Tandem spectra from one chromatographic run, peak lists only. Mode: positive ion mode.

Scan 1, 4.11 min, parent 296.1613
81.056 6
96.079 14
106.063 6
110.058 33
124.074 100
125.081 38
126.088 6
136.075 29
145.063 6
146.064 5
160.971 32
161.975 25
162.968 34
164.069 36
165.074 6
180.099 12
211.122 36
212.127 17
224.130 6
225.136 21
226.141 7
269.124 14
270.133 13
271.141 14
283.142 13
284.147 7
285.158 53
286.163 8

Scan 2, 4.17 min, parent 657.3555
193.074 4
301.166 5
302.172 1
361.162 1
487.268 26
488.270 9
489.269 1
655.339 9
657.357 100

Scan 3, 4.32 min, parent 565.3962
158.091 4
166.084 2
175.117 3
180.101 3
337.247 4
427.209 2
445.228 2
494.341 3
547.375 2
548.386 2
563.316 53
565.397 100

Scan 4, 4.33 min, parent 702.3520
180.099 7
229.154 5
277.115 5
299.142 4
301.153 6
344.171 4
391.177 6
411.170 4
412.188 7
436.196 4
437.170 28
438.167 8
452.192 10
453.198 8
454.197 94
455.202 32
456.212 7
505.245 8
577.278 36
578.273 46
579.283 24
644.022 5
702.350 100

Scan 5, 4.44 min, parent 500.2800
208.061 4
337.247 5
345.145 7
380.330 72
381.335 22
382.342 3
500.282 100

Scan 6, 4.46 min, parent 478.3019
146.059 6
158.058 6
172.074 5
184.073 8
207.074 5
212.068 6
219.074 10
268.170 8
282.184 9
284.198 18
285.195 40
286.200 8
292.167 5
310.178 12
327.206 10
328.191 5
335.236 14
345.216 100
346.221 21
353.245 5
380.331 40
381.333 10
382.348 12
398.342 10
424.285 5
442.292 6
460.304 6
478.300 15

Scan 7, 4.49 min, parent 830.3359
429.261 2
442.156 1
628.255 8
629.264 2
641.288 2
642.294 1
756.299 25
757.301 10
758.297 5
800.328 3
801.328 1
830.335 100

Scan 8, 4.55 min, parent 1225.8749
355.262 88
356.266 22
373.273 100
374.276 25
391.284 20
392.287 5
799.573 5
817.583 8
818.586 4

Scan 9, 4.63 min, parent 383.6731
91.053 16
98.004 100
99.007 6
116.015 17
117.068 14
120.080 6
125.067 5
127.048 35
129.067 5
131.084 16
138.036 14
140.051 20
143.081 11
145.096 10
153.066 5
156.045 31
169.079 20
171.073 5
187.088 38
188.100 9
252.173 20
253.176 8
278.152 4
295.177 4
303.117 4
332.144 5
361.188 12
362.198 6

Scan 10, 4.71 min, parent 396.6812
91.053 14
98.004 100
99.010 7
100.000 6
100.074 13
116.015 32
117.068 12
127.048 66
129.067 6
131.084 17
138.036 8
143.084 5
156.046 22
157.099 8
159.020 10
169.077 9
187.088 13
197.090 22
214.117 36
215.119 5
252.172 10
260.105 14
278.153 5
303.116 9
304.140 19
361.189 32
362.193 10
393.161 8

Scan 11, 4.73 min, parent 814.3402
442.157 2
628.256 10
629.262 3
630.259 1
641.288 3
642.290 1
756.298 27
757.301 12
758.298 4
759.299 1
814.339 100

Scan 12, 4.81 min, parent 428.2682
143.084 5
145.099 8
157.100 7
159.115 6
175.109 6
185.131 6
197.131 7
199.147 8
211.147 10
225.164 7
227.143 10
233.085 6
245.152 8
246.156 5
259.169 7
271.168 9
317.226 11
318.231 7
335.236 46
336.238 20
337.242 5
353.247 100
354.249 42
355.256 12
371.257 31
372.260 13
409.203 54
410.207 14

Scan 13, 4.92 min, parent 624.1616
344.047 6
430.121 14
431.123 4
432.120 4
448.133 9
540.007 10
622.029 100
624.165 4

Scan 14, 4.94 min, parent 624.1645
344.046 5
430.122 10
448.132 6
477.988 5
540.006 12
558.017 4
622.029 100

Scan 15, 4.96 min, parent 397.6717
70.994 5
91.052 14
98.005 100
99.007 12
100.000 10
107.047 6
127.049 10
127.088 5
131.084 5
138.035 29
140.051 6
155.026 39
156.043 13
169.078 18
171.074 19
187.090 14
195.058 32
198.088 10
213.068 14
229.131 6
250.096 17
251.108 6
252.174 10
268.110 22
269.111 5
289.153 11
339.150 5
357.158 6

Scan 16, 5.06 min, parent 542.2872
142.024 4
145.099 6
162.111 100
163.114 9
339.178 6
355.263 48
356.268 10
373.270 14
379.297 5
381.180 7
461.313 4
483.217 11
504.313 10
505.310 7

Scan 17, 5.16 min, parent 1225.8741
355.262 69
356.265 20
373.273 100
374.276 35
375.279 5
391.283 11
799.572 12
800.575 6
817.583 36
818.586 21
819.589 6

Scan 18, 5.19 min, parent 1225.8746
355.262 59
356.265 14
373.273 100
374.276 25
391.283 7
799.572 7
817.582 21
818.586 11

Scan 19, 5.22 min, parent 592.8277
98.004 100
100.074 10
116.015 16
127.049 18
140.051 35
171.093 61
172.095 9
180.100 28
197.091 8
214.117 18
260.105 23
303.170 17
304.141 86
305.141 7
343.164 10
355.262 55
356.266 19
361.190 19
446.241 9
448.260 77
449.261 27
465.285 66
466.289 18
491.266 19
509.274 69
510.280 21
545.258 15
562.282 8

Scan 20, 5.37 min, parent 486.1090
135.114 1
162.110 30
400.038 6
401.038 1
402.030 3
426.191 3
427.207 2
437.263 2
442.123 5
471.307 2
486.109 100

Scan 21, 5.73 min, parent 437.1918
107.087 5
158.093 6
201.162 5
223.102 5
371.215 6
435.334 11
437.194 100

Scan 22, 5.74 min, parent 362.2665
91.053 6
98.004 32
131.083 10
140.051 100
141.053 6
171.093 13
197.072 6
252.173 9
362.264 11

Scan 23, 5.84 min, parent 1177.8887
357.278 100
358.281 29
375.288 13

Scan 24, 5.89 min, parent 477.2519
140.066 5
165.088 6
395.225 20
396.227 8
413.234 29
414.241 8
431.247 96
432.248 26
433.252 7
449.257 100
450.259 25
451.257 6
467.268 8

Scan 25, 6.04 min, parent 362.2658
93.067 11
95.085 4
119.083 4
131.084 4
133.103 4
143.085 5
145.100 4
147.115 6
157.099 8
158.971 5
159.116 5
173.131 4
187.145 5
211.141 4
227.178 5
239.175 5
335.149 12
353.167 3
360.248 4
362.264 100

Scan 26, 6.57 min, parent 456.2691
91.052 8
97.098 6
119.084 6
147.078 6
191.180 6
287.140 7
451.238 6
453.262 8
453.756 6
456.269 100

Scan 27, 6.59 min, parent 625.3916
393.970 3
477.989 3
540.006 6
622.028 61
623.032 14
625.392 100

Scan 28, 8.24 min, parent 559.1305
128.951 1
184.886 1
207.029 2
223.062 4
225.056 3
266.996 2
281.052 2
283.050 3
301.060 2
301.209 3
302.214 2
355.067 3
357.067 6
373.096 2
559.131 100

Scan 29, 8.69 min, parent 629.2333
331.102 100
332.104 17
343.102 30
344.105 8

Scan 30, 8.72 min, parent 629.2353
299.113 4
331.101 100
332.104 21
333.116 5
343.101 35
344.110 7

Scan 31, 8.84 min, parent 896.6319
264.267 8
272.258 6
282.277 32
283.282 6
300.288 15
536.505 18
537.506 9
554.513 100
555.518 42
556.523 9
572.524 91
573.528 33
574.529 8

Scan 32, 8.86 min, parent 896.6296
264.265 14
265.253 8
272.255 7
282.278 42
283.282 6
300.290 14
314.269 6
318.304 4
518.490 4
536.504 22
537.513 9
554.513 100
555.514 37
556.517 7
572.525 99
573.527 40
574.527 7

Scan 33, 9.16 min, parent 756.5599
142.939 1
164.919 2
282.834 1
502.339 1
756.560 100

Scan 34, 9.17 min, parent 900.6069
142.938 1
164.919 3
604.543 1
756.579 1
757.570 2
900.604 100

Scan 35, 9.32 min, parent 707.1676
164.916 7
184.072 3
223.061 3
264.845 3
301.061 3
355.073 5
356.073 6
357.067 4
374.104 3
431.092 4
707.169 100

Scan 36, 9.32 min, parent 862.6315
252.268 8
264.267 100
265.271 21
282.277 14
502.499 9
503.507 4
520.508 54
521.512 21
844.612 13
845.614 7

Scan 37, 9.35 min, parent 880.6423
266.285 6
272.257 7
284.294 13
302.304 5
520.510 8
538.520 100
539.522 44
540.526 8
556.529 71
557.531 24
558.536 6

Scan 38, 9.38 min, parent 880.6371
266.281 5
272.259 10
284.293 10
520.505 7
538.520 100
539.523 31
540.524 7
556.531 77
557.532 22

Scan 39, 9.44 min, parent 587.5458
164.918 2
184.887 3
284.810 1
299.138 11
300.141 2
558.005 1
585.427 1
585.526 1
587.548 100

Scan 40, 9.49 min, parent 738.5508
484.324 1
738.550 100

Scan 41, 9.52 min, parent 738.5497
184.889 1
342.780 1
727.618 1
736.537 1
738.549 100

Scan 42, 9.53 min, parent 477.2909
80.944 5
147.115 7
184.886 10
185.889 5
242.846 6
253.040 100
254.046 9
307.113 4
309.106 31
310.104 13
365.166 34
366.173 5
461.261 11

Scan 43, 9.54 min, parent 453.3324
184.886 20
187.035 100
188.038 17
242.844 5
453.331 15

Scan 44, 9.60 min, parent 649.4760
128.030 3
164.922 1
184.886 2
266.282 2
284.813 3
320.217 2
403.255 2
407.254 6
421.267 6
422.271 2
545.437 2
562.443 16
563.447 5
587.541 2
588.555 2
631.458 5
632.466 2
647.173 2
647.454 2
649.476 100

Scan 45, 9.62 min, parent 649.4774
164.918 5
184.886 6
266.287 4
284.298 5
310.833 3
334.233 3
347.789 3
421.265 11
562.443 18
563.445 10
587.546 3
588.562 4
647.163 4
647.436 5
649.476 100

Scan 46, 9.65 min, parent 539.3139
142.936 100
184.889 8
250.256 7
256.260 7
281.295 7
282.281 20
283.279 8
299.308 4
355.067 6
499.275 12
537.338 9

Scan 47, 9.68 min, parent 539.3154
97.100 4
109.100 4
142.937 100
144.932 5
184.886 6
223.063 5
252.268 8
256.257 6
264.266 5
270.277 6
281.291 8
282.278 37
283.278 8
284.296 7
299.303 4
497.280 4
499.275 11
506.490 7
524.499 14
525.504 5
537.337 8

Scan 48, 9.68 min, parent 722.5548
264.846 2
266.281 6
267.289 4
272.256 3
273.255 2
284.293 7
285.298 5
521.514 4
538.519 15
539.522 47
540.526 12
556.531 5
557.532 17
558.538 4
722.555 100

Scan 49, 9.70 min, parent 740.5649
147.066 1
149.044 1
164.918 1
203.052 1
207.030 1
221.083 1
281.048 3
282.053 1
299.062 2
300.060 1
326.965 1
341.015 2
359.030 1
415.036 2
486.340 1
738.546 1
740.564 100

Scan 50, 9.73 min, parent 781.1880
80.946 1
184.889 2
216.923 2
223.063 3
225.044 2
267.998 1
286.014 1
287.002 1
299.059 4
300.062 1
343.024 1
355.072 5
356.067 2
357.064 5
372.103 1
373.103 1
430.081 2
522.517 2
524.506 3
781.188 100

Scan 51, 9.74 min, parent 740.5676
142.937 3
147.066 8
149.043 6
150.041 3
164.919 7
207.030 3
221.084 10
225.038 5
227.049 3
239.091 4
281.049 16
282.052 4
299.061 17
300.066 4
301.057 5
326.965 3
341.015 8
344.965 2
355.065 5
356.076 2
359.028 12
360.028 3
415.033 5
429.329 4
564.500 4
685.475 3
738.551 2
740.567 100

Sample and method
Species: Homo sapiens
Instrument: maXis
Preparation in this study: Feces extracted in 50% MeOH with sulfamethazine, diluted 10x, C18 reversed-phase UHPLC on a Bruker maXis Impact QTOF.
Clinical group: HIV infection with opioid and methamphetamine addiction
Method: C18 RP-UHPLC, Bruker maXis Impact
Extract: 50% methanol
Material: feces
Treatment: no buffer
Data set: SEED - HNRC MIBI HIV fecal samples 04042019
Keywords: CMI, SEED, HIV, fecal, Human
